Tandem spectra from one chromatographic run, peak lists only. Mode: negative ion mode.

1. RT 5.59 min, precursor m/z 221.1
 ProductMz    Abund %
=====================
     221.1        100

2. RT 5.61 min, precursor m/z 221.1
 ProductMz    Abund %
=====================
     156.9        100

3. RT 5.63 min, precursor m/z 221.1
 ProductMz    Abund %
=====================
     138.9        100

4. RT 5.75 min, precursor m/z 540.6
 ProductMz    Abund %
=====================
     126.9        100

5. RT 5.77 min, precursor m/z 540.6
 ProductMz    Abund %
=====================
     126.9        100

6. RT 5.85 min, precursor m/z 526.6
 ProductMz    Abund %
=====================
     126.9        100
     250.8         60
     284.8         51
     249.8         46

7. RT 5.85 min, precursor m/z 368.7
 ProductMz    Abund %
=====================
     158.8        100

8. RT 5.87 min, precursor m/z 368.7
 ProductMz    Abund %
=====================
     158.8        100

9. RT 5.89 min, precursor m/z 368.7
 ProductMz    Abund %
=====================
     158.8        100

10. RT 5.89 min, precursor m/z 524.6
 ProductMz    Abund %
=====================
     126.9        100

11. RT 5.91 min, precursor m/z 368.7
 ProductMz    Abund %
=====================
     126.9        100

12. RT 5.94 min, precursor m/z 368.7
 ProductMz    Abund %
=====================
     158.8        100

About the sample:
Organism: Asparagopsis taxiformis
MS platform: Bruker timsTOF
Study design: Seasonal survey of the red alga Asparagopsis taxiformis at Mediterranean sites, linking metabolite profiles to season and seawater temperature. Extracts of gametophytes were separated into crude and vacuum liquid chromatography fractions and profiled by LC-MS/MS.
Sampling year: 2022
Material: gametophyte thalli
Time: Summer
Extract: crude extract
Sample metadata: month: 6
Project: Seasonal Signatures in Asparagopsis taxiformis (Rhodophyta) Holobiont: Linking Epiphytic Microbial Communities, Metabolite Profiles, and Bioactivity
